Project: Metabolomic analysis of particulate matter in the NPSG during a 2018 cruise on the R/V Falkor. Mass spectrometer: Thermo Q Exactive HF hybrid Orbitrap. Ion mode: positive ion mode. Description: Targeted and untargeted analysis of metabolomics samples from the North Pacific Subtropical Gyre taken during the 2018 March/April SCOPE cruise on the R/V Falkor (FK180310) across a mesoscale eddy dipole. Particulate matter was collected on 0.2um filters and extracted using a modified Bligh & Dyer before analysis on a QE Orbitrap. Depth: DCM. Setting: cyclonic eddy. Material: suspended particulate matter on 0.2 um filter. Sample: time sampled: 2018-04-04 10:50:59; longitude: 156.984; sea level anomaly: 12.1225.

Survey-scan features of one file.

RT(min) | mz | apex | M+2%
17.39 | 94.546 | 1.9e5 | -
17.39 | 142.055 | 1.3e5 | -
17.40 | 158.015 | 1.9e5 | -
17.40 | 95.050 | 7.4e4 | -
17.40 | 156.983 | 5.1e4 | -
17.42 | 297.170 | 3.4e4 | -
17.42 | 271.008 | 3.3e4 | -
17.42 | 115.095 | 3.3e4 | -
17.43 | 257.933 | 4.5e4 | -
17.43 | 220.118 | 4.0e4 | -
17.43 | 279.159 | 3.3e4 | -
17.45 | 313.001 | 1.8e5 | -
17.47 | 240.998 | 6.5e4 | -
17.47 | 157.980 | 5.9e4 | -
17.47 | 406.244 | 3.7e4 | -
17.51 | 83.537 | 4.2e4 | -
17.51 | 80.980 | 3.1e4 | -
17.54 | 83.038 | 3.6e4 | -
17.56 | 94.547 | 1.6e5 | -
17.57 | 62.983 | 1.8e5 | -
17.57 | 83.018 | 3.8e4 | -
17.57 | 176.026 | 3.3e4 | -
17.59 | 182.078 | 3.7e4 | -
17.60 | 192.062 | 4.7e4 | -
17.62 | 95.050 | 7.8e4 | -
17.65 | 90.056 | 4.0e4 | -
17.67 | 203.092 | 3.3e4 | -
17.68 | 168.044 | 8.9e4 | -
17.68 | 350.181 | 3.4e4 | -
17.68 | 290.269 | 3.2e4 | -
17.70 | 199.042 | 2.2e5 | -
17.70 | 233.981 | 4.6e4 | -
17.71 | 94.546 | 1.7e5 | -
17.71 | 271.008 | 3.5e4 | -
17.73 | 112.062 | 4.2e4 | -
17.74 | 199.006 | 6.7e4 | -
17.76 | 178.123 | 3.6e4 | -
17.76 | 154.123 | 3.2e4 | -
17.76 | 228.131 | 3.1e4 | -
17.77 | 95.050 | 8.1e4 | -
17.77 | 200.042 | 5.7e4 | -
17.77 | 284.988 | 4.7e4 | -
17.77 | 244.191 | 3.3e4 | -
17.79 | 180.045 | 2.5e5 | -
17.79 | 185.154 | 3.2e4 | -
17.81 | 143.011 | 7.1e4 | -
17.81 | 270.012 | 3.5e4 | -
17.81 | 152.082 | 3.1e4 | -
17.81 | 396.970 | 3.1e4 | -
17.82 | 231.983 | 1.3e5 | -
17.82 | 269.011 | 1.1e5 | -
17.82 | 253.965 | 7.8e4 | -
17.82 | 201.039 | 7.3e4 | -
17.82 | 232.191 | 3.3e4 | -
17.84 | 165.064 | 4.2e4 | -
17.84 | 231.123 | 3.7e4 | -
17.87 | 277.200 | 3.6e4 | -
17.87 | 96.056 | 3.2e4 | -
17.91 | 267.977 | 3.5e4 | -
17.91 | 128.107 | 3.2e4 | -
17.91 | 196.133 | 3.1e4 | -
17.94 | 309.041 | 1.3e5 | -
17.94 | 167.013 | 7.5e4 | -
17.94 | 145.935 | 6.0e4 | -
17.94 | 179.997 | 4.6e4 | -
17.94 | 328.978 | 3.7e4 | -
17.94 | 222.149 | 3.0e4 | -
17.96 | 198.009 | 6.1e4 | -
17.96 | 117.091 | 3.3e4 | -
17.98 | 367.094 | 1.6e5 | -
17.98 | 239.985 | 7.8e4 | -
17.98 | 172.097 | 3.7e4 | -
17.98 | 311.186 | 3.3e4 | -
18.01 | 179.143 | 3.6e4 | -
18.02 | 103.051 | 4.9e4 | -
18.04 | 374.218 | 3.1e4 | -
18.08 | 241.155 | 3.1e4 | -
18.13 | 304.212 | 3.2e4 | -
18.14 | 172.097 | 3.5e4 | -
18.21 | 94.546 | 1.7e5 | -
18.21 | 228.123 | 3.6e4 | -
18.21 | 266.160 | 3.6e4 | -
18.22 | 95.050 | 8.1e4 | -
18.22 | 214.972 | 3.3e4 | -
18.25 | 130.933 | 5.8e4 | -
18.30 | 237.988 | 1.9e5 | -
18.30 | 157.029 | 1.1e5 | -
18.30 | 212.939 | 5.1e4 | -
18.30 | 239.965 | 4.7e4 | -
18.32 | 159.016 | 5.1e4 | -
18.32 | 165.064 | 3.7e4 | -
18.33 | 153.033 | 5.9e4 | -
18.35 | 195.975 | 1.2e5 | -
18.35 | 302.196 | 3.8e4 | -
18.35 | 198.149 | 3.3e4 | -
18.36 | 221.024 | 6.9e4 | -
18.36 | 290.269 | 3.5e4 | -
18.38 | 117.091 | 3.9e4 | -
18.38 | 153.074 | 3.4e4 | -
18.38 | 185.154 | 3.2e4 | -
18.41 | 94.546 | 1.7e5 | -
18.42 | 95.050 | 7.8e4 | -
18.44 | 411.990 | 4.2e4 | -
18.45 | 237.954 | 4.1e4 | -
18.45 | 232.191 | 3.3e4 | -
18.45 | 143.040 | 3.2e4 | -
18.47 | 221.987 | 3.1e4 | -
18.49 | 406.244 | 3.6e4 | -
18.50 | 101.026 | 2.2e5 | -
18.52 | 95.050 | 8.8e4 | -
18.52 | 130.967 | 5.4e4 | -
18.55 | 83.537 | 5.7e4 | -
18.56 | 83.038 | 3.8e4 | -
18.58 | 292.139 | 3.1e4 | -
18.59 | 94.546 | 1.8e5 | -
18.59 | 83.050 | 3.2e4 | -
18.62 | 96.056 | 3.2e4 | -
18.64 | 114.956 | 6.3e4 | -
18.64 | 357.099 | 3.2e4 | -
18.66 | 236.954 | 1.0e5 | -
18.67 | 182.024 | 1.1e5 | -
18.70 | 143.030 | 9.9e4 | -
18.70 | 140.997 | 7.0e4 | -
18.70 | 93.022 | 3.2e4 | -
18.72 | 261.134 | 3.3e4 | -
18.76 | 132.966 | 6.4e4 | -
18.76 | 119.036 | 3.9e4 | -
18.76 | 279.159 | 3.7e4 | -
18.76 | 299.149 | 3.3e4 | -
18.78 | 95.050 | 7.9e4 | -
18.79 | 345.916 | 3.6e4 | -
18.79 | 198.149 | 3.3e4 | -
18.84 | 238.951 | 4.4e4 | -
18.84 | 352.197 | 3.2e4 | -
18.86 | 83.015 | 1.8e5 | -
18.86 | 303.959 | 5.0e4 | -
18.86 | 167.143 | 3.4e4 | -
18.86 | 232.119 | 3.3e4 | -
18.86 | 304.923 | 3.3e4 | -
18.86 | 341.196 | 3.1e4 | -
18.87 | 165.064 | 3.6e4 | -
18.87 | 153.128 | 3.5e4 | -
18.89 | 95.050 | 7.5e4 | -
18.89 | 241.004 | 3.7e4 | -
18.92 | 118.035 | 2.2e5 | -
18.92 | 98.995 | 6.9e4 | -
18.92 | 222.953 | 6.3e4 | -
18.92 | 266.160 | 3.1e4 | -
18.96 | 303.926 | 3.5e4 | -
18.98 | 152.036 | 5.1e4 | -
18.98 | 163.133 | 3.1e4 | -
19.01 | 94.546 | 1.8e5 | -
19.01 | 154.948 | 6.9e4 | -
19.06 | 104.908 | 8.4e4 | -
19.06 | 128.020 | 4.7e4 | -
19.07 | 102.022 | 2.6e5 | -
19.07 | 95.050 | 7.9e4 | -
19.07 | 101.985 | 7.6e4 | -
19.07 | 328.905 | 3.3e4 | -
19.09 | 154.123 | 3.1e4 | -
19.10 | 116.002 | 2.6e5 | -
19.10 | 302.925 | 7.6e4 | -
19.10 | 223.987 | 6.4e4 | -
19.10 | 178.123 | 3.3e4 | -
19.12 | 196.974 | 4.0e4 | -
19.14 | 110.009 | 3.1e4 | -
19.15 | 220.990 | 3.5e4 | -
19.15 | 313.144 | 3.1e4 | -
19.18 | 142.123 | 3.1e4 | -
19.20 | 125.987 | 4.4e4 | -
19.21 | 219.990 | 1.1e5 | -
19.23 | 220.920 | 1.1e5 | -
19.24 | 94.546 | 1.8e5 | -
19.26 | 221.987 | 3.9e4 | -
19.27 | 288.925 | 3.4e4 | -
19.32 | 261.947 | 5.5e4 | -
19.32 | 420.260 | 3.1e4 | -
19.34 | 368.897 | 6.1e4 | -
19.34 | 120.033 | 3.8e4 | -
19.35 | 376.878 | 4.1e4 | -
19.38 | 458.828 | 3.8e4 | -
19.40 | 95.050 | 7.1e4 | -
19.43 | 72.082 | 2.8e5 | -
19.43 | 572.805 | 4.2e4 | -
19.43 | 136.105 | 3.7e4 | -
19.46 | 98.991 | 1.1e5 | -
19.46 | 178.963 | 7.0e4 | -
19.46 | 91.543 | 3.3e4 | -
19.49 | 95.050 | 7.2e4 | -
19.49 | 96.056 | 4.0e4 | -
19.49 | 232.119 | 3.2e4 | -
19.51 | 163.033 | 3.0e5 | -
19.51 | 94.546 | 1.7e5 | -
19.51 | 218.956 | 6.6e4 | -
19.51 | 163.996 | 4.6e4 | -
19.51 | 112.087 | 3.7e4 | -
19.54 | 313.163 | 5.2e4 | -
19.54 | 251.127 | 4.2e4 | -
19.54 | 199.181 | 4.1e4 | -
19.55 | 80.980 | 1.6e5 | -
19.55 | 177.055 | 4.9e4 | -
19.55 | 158.165 | 4.9e4 | -
19.57 | 260.913 | 1.0e5 | -
19.57 | 152.047 | 5.0e4 | -
19.57 | 150.001 | 4.3e4 | -
19.58 | 284.927 | 1.9e5 | -
19.58 | 244.935 | 1.6e5 | 27
19.58 | 116.071 | 1.2e5 | -
19.58 | 416.871 | 1.2e5 | -
19.58 | 120.941 | 4.8e4 | -
19.58 | 274.274 | 4.4e4 | -
19.60 | 215.093 | 1.9e5 | -
19.60 | 149.117 | 1.5e5 | -
19.60 | 90.526 | 8.8e4 | -
19.60 | 326.884 | 6.8e4 | -
19.60 | 327.179 | 6.6e4 | -
19.60 | 138.983 | 5.3e4 | -
19.60 | 376.878 | 4.5e4 | -
19.61 | 163.978 | 8.3e4 | -
19.61 | 83.038 | 6.8e4 | -
19.61 | 299.148 | 3.7e4 | -
19.61 | 170.089 | 3.6e4 | -
19.63 | 203.956 | 3.1e5 | -
19.64 | 295.152 | 7.1e4 | -
19.64 | 297.131 | 6.3e4 | -
19.64 | 118.123 | 5.9e4 | -
19.66 | 160.965 | 2.0e5 | -
19.66 | 350.899 | 1.5e5 | -
19.66 | 165.012 | 9.7e4 | -
19.66 | 164.921 | 7.5e4 | -
19.66 | 212.033 | 6.2e4 | -
19.67 | 352.876 | 1.3e5 | -
19.67 | 524.813 | 7.5e4 | -
19.67 | 172.133 | 5.5e4 | -
19.69 | 161.999 | 2.2e5 | -
19.69 | 311.147 | 8.7e4 | -
19.69 | 123.965 | 6.1e4 | -
19.69 | 325.162 | 5.4e4 | -
19.71 | 482.842 | 1.0e5 | -
19.71 | 229.950 | 8.7e4 | -
19.72 | 242.914 | 2.6e5 | -
19.72 | 158.027 | 1.4e5 | -
19.72 | 418.847 | 8.8e4 | -
19.72 | 141.001 | 7.2e4 | -
19.72 | 610.803 | 6.7e4 | -
19.72 | 217.107 | 4.9e4 | -
19.73 | 399.874 | 3.1e5 | -
19.73 | 124.087 | 1.8e5 | -
19.73 | 214.940 | 1.7e5 | -
19.73 | 382.867 | 1.1e5 | -
19.73 | 140.017 | 9.2e4 | -
19.73 | 360.896 | 8.6e4 | -
19.73 | 211.095 | 7.5e4 | -
19.75 | 74.061 | 1.7e5 | -
19.75 | 103.051 | 8.0e4 | -
19.75 | 189.958 | 7.5e4 | -
19.75 | 89.060 | 6.2e4 | -
19.75 | 84.912 | 5.2e4 | -
19.76 | 334.865 | 2.5e5 | -
19.76 | 327.142 | 7.9e4 | -
19.78 | 292.877 | 3.0e5 | -
19.78 | 266.929 | 2.0e5 | -
19.78 | 341.158 | 1.2e5 | -
19.78 | 360.923 | 1.1e5 | -
19.78 | 60.065 | 1.0e5 | -
19.80 | 80.949 | 1.2e5 | -
19.80 | 97.040 | 7.3e4 | -
19.81 | 329.157 | 1.3e5 | -
19.81 | 215.128 | 7.6e4 | -
19.82 | 372.894 | 2.7e5 | -
19.82 | 128.845 | 1.7e5 | -
19.82 | 226.905 | 1.2e5 | -
19.82 | 426.851 | 1.1e5 | -
19.82 | 88.113 | 9.8e4 | -
19.82 | 466.858 | 9.4e4 | -
19.82 | 369.189 | 7.5e4 | -
19.82 | 273.738 | 5.4e4 | -
19.84 | 294.952 | 2.0e5 | -
19.84 | 128.876 | 1.7e5 | -
19.84 | 637.783 | 1.5e5 | -
19.84 | 142.967 | 1.2e5 | -
19.84 | 613.340 | 1.1e5 | -
19.84 | 664.350 | 9.7e4 | -
19.84 | 283.116 | 9.7e4 | -
19.84 | 333.902 | 9.2e4 | -
19.84 | 235.850 | 8.5e4 | -
19.84 | 313.997 | 7.3e4 | -
19.84 | 174.947 | 6.6e4 | -
19.86 | 531.818 | 2.5e5 | -
19.86 | 855.765 | 1.5e5 | -
19.86 | 94.547 | 1.4e5 | -
19.86 | 269.136 | 1.2e5 | -
19.86 | 697.322 | 1.1e5 | -
19.86 | 750.304 | 9.4e4 | -
19.86 | 89.108 | 8.2e4 | -
19.87 | 61.975 | 8.4e4 | -
19.87 | 505.839 | 7.9e4 | -
19.87 | 99.056 | 6.7e4 | -
19.89 | 271.115 | 1.3e5 | -
19.89 | 506.875 | 1.2e5 | -
19.89 | 216.086 | 1.1e5 | -
19.89 | 708.312 | 9.9e4 | -
19.89 | 103.956 | 8.7e4 | -
19.89 | 421.871 | 7.6e4 | -
19.89 | 209.942 | 7.4e4 | -
19.89 | 761.295 | 6.1e4 | -
19.90 | 171.099 | 7.4e4 | -
19.90 | 84.012 | 6.6e4 | -
19.91 | 443.905 | 8.5e4 | -
19.91 | 223.977 | 7.0e4 | -
19.91 | 63.064 | 6.9e4 | -
19.93 | 454.843 | 2.0e5 | -
19.93 | 129.061 | 1.9e5 | -
19.93 | 544.829 | 1.4e5 | -
19.93 | 666.321 | 1.0e5 | -
19.95 | 121.967 | 1.2e5 | -
19.95 | 294.874 | 1.0e5 | -
19.95 | 103.051 | 1.0e5 | -
19.95 | 251.991 | 9.0e4 | -
19.95 | 116.108 | 7.9e4 | -
19.96 | 332.869 | 1.8e5 | -
19.96 | 442.863 | 1.7e5 | -
19.96 | 125.060 | 9.9e4 | -
19.96 | 237.110 | 9.8e4 | -
19.96 | 630.777 | 9.3e4 | -
19.96 | 170.118 | 9.1e4 | -
19.96 | 531.836 | 8.3e4 | -
19.98 | 622.358 | 9.8e4 | -
19.99 | 532.814 | 2.0e5 | -
19.99 | 398.841 | 1.5e5 | -
19.99 | 75.056 | 1.2e5 | -
19.99 | 236.072 | 1.1e5 | -
19.99 | 560.359 | 1.1e5 | -
19.99 | 341.158 | 1.1e5 | -
19.99 | 227.128 | 1.0e5 | -
20.00 | 231.117 | 1.9e5 | -
20.00 | 782.739 | 1.3e5 | -
20.00 | 84.056 | 1.0e5 | -
20.00 | 267.121 | 9.3e4 | -
20.00 | 211.094 | 8.2e4 | -
20.02 | 112.076 | 1.1e5 | -
20.02 | 421.871 | 1.0e5 | -
20.03 | 616.816 | 9.9e4 | -
20.03 | 333.902 | 8.7e4 | -
20.05 | 438.865 | 1.9e5 | -
20.05 | 128.877 | 1.2e5 | -
20.05 | 334.899 | 1.1e5 | -
20.05 | 610.804 | 1.0e5 | -
20.05 | 311.146 | 1.0e5 | -
20.06 | 572.820 | 1.7e5 | -
20.06 | 153.091 | 1.1e5 | -
20.08 | 793.766 | 1.7e5 | -
20.08 | 593.330 | 1.4e5 | -
20.08 | 824.767 | 1.4e5 | -
20.08 | 209.942 | 1.2e5 | -
20.08 | 863.816 | 1.1e5 | -
20.08 | 119.090 | 9.4e4 | -
20.08 | 788.789 | 9.1e4 | -
20.09 | 761.795 | 1.2e5 | -
20.11 | 60.056 | 1.2e5 | -
20.11 | 805.760 | 1.1e5 | -
20.11 | 646.310 | 9.9e4 | -
20.12 | 622.359 | 1.0e5 | -
20.12 | 170.118 | 8.2e4 | -
20.14 | 835.758 | 1.5e5 | -
20.14 | 637.797 | 1.1e5 | -
20.15 | 822.747 | 1.2e5 | -
20.15 | 276.090 | 1.1e5 | -
20.17 | 400.871 | 2.4e5 | -
20.17 | 886.765 | 1.9e5 | -
20.17 | 514.834 | 1.1e5 | -
20.17 | 316.908 | 9.6e4 | -
20.17 | 188.128 | 7.2e4 | -
20.18 | 895.786 | 2.3e5 | -
20.18 | 128.817 | 1.1e5 | -
20.20 | 866.759 | 2.3e5 | -
20.20 | 797.809 | 2.3e5 | -
20.20 | 589.825 | 2.2e5 | -
20.20 | 444.855 | 2.2e5 | -
20.20 | 870.703 | 1.9e5 | -
20.20 | 227.316 | 1.7e5 | -
20.20 | 711.758 | 1.4e5 | -
20.20 | 594.833 | 1.3e5 | -
20.20 | 638.778 | 9.9e4 | -
20.21 | 98.072 | 1.5e5 | -
20.21 | 114.559 | 1.4e5 | -
20.21 | 708.312 | 1.1e5 | -
20.23 | 834.285 | 1.3e5 | -
20.23 | 768.779 | 9.6e4 | -
20.24 | 572.808 | 3.0e5 | -
20.24 | 602.850 | 1.7e5 | -
20.24 | 145.931 | 1.3e5 | -
20.24 | 780.838 | 1.3e5 | -
20.24 | 110.072 | 1.2e5 | -
20.24 | 509.347 | 1.2e5 | -
20.24 | 202.181 | 1.2e5 | -
20.24 | 158.027 | 1.1e5 | -
20.26 | 642.807 | 1.9e5 | -
20.26 | 790.823 | 1.1e5 | -
20.26 | 112.076 | 9.2e4 | -
